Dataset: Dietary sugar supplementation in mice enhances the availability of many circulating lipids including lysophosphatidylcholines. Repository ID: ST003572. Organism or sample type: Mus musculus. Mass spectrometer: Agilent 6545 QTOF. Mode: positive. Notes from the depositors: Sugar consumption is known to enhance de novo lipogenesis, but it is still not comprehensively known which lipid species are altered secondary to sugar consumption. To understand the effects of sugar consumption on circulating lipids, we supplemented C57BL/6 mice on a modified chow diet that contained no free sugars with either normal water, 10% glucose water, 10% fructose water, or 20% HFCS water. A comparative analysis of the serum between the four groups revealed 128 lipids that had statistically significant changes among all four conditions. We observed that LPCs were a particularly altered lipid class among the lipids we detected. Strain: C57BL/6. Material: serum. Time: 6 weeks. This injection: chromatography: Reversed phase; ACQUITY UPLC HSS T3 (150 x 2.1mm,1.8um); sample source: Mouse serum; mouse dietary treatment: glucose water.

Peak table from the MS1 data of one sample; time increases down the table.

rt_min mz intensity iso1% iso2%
12.56 286.9 3.9e2 - -
12.58 682.8 4.9e2 - -
12.60 748.7 2.8e2 - -
12.63 640.5 3.4e2 - -
12.64 596.5 7.9e2 44 -
12.64 713.5 4.6e2 - -
12.64 848.5 3.5e2 - -
12.65 483.4 4.5e2 - -
12.65 421.3 5.7e2 - -
12.66 712.5 7.7e2 - -
12.66 385.2 3.3e2 - -
12.68 440.9 1.4e3 - -
12.68 642.4 9.0e2 50 -
12.68 1094.6 7.1e2 70 -
12.68 669.4 4.5e2 - -
12.68 990.7 3.4e2 - -
12.68 505.4 3.0e2 - -
12.69 615.5 5.0e2 - -
12.69 647.4 4.7e2 - -
12.69 632.8 4.0e2 - -
12.69 484.4 3.9e2 - -
12.69 356.4 3.6e2 - -
12.69 876.3 2.4e2 - -
12.70 280.3 1.2e3 - -
12.70 645.6 1.1e3 40 -
12.70 435.3 9.1e2 - -
12.70 236.9 7.3e2 - -
12.70 623.6 5.3e2 - -
12.70 473.3 4.2e2 - -
12.70 858.7 3.2e2 - -
12.70 594.8 1.2e3 - -
12.70 616.8 1.1e3 - -
12.70 408.3 7.7e2 - -
12.70 638.8 7.6e2 - -
12.70 1094.9 7.4e2 - -
12.70 276.3 5.6e2 - -
12.70 1095.1 5.6e2 - -
12.70 412.9 5.2e2 - -
12.70 560.4 4.0e2 - -
12.70 550.9 3.4e2 - -
